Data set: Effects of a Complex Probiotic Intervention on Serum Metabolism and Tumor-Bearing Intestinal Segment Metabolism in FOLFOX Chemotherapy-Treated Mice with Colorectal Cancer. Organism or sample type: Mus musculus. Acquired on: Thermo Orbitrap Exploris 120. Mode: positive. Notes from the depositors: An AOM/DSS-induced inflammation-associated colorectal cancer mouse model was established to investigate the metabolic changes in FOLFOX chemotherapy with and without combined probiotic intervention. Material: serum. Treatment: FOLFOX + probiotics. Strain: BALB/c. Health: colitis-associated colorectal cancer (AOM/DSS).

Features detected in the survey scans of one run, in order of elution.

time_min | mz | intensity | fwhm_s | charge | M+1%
2.88 | 645.055 | 4.8e5 | 4 | 2 | 46
2.88 | 626.582 | 4.7e5 | 3 | - | -
2.88 | 956.145 | 4.7e5 | 3 | - | -
2.88 | 520.088 | 4.6e5 | 3 | - | -
2.88 | 1143.667 | 4.5e5 | 3 | 1 | 113
2.88 | 1134.653 | 4.4e5 | 3 | - | -
2.88 | 582.547 | 4.3e5 | 4 | 2 | 47
2.88 | 824.593 | 4.3e5 | 3 | 1 | 78
2.88 | 637.071 | 4.2e5 | 3 | - | -
2.88 | 832.578 | 4.2e5 | 3 | 1 | 52
2.88 | 831.130 | 4.2e5 | 3 | - | -
2.88 | 708.563 | 4.2e5 | 3 | - | -
2.88 | 762.083 | 3.9e5 | 3 | 2 | 59
2.88 | 80.964 | 3.9e5 | 3 | - | -
2.88 | 1012.125 | 3.8e5 | 3 | - | -
2.88 | 887.098 | 3.6e5 | 3 | 2 | 73
2.88 | 1126.138 | 3.6e5 | 3 | - | -
2.88 | 425.239 | 3.3e5 | 3 | - | -
2.88 | 771.067 | 3.2e5 | 3 | - | -
2.88 | 763.081 | 3.2e5 | 3 | - | -
2.88 | 388.035 | 3.0e5 | 4 | - | -
2.88 | 957.589 | 2.6e5 | 3 | 1 | 90
2.88 | 1039.079 | 2.5e5 | 5 | - | -
2.88 | 574.560 | 2.3e5 | 4 | 2 | 64
2.88 | 415.993 | 2.0e5 | 5 | - | -
2.88 | 950.117 | 2.0e5 | 3 | - | -
2.88 | 1013.112 | 2.0e5 | 3 | - | -
2.88 | 110.007 | 1.9e5 | 3 | - | -
2.88 | 898.087 | 1.8e5 | 5 | - | -
2.88 | 708.064 | 1.7e5 | 3 | - | -
2.88 | 710.568 | 1.7e5 | 5 | - | -
2.88 | 273.019 | 1.6e5 | 6 | - | -
2.88 | 833.079 | 1.6e5 | 3 | 2 | 141
2.88 | 400.030 | 1.5e5 | 4 | - | -
2.88 | 781.063 | 1.4e5 | 5 | - | -
2.88 | 834.604 | 1.4e5 | 5 | - | -
2.88 | 637.572 | 1.4e5 | 3 | - | -
2.88 | 811.669 | 1.3e5 | 3 | - | -
2.88 | 1164.094 | 1.2e5 | 3 | - | -
2.88 | 656.047 | 1.1e5 | 6 | - | -
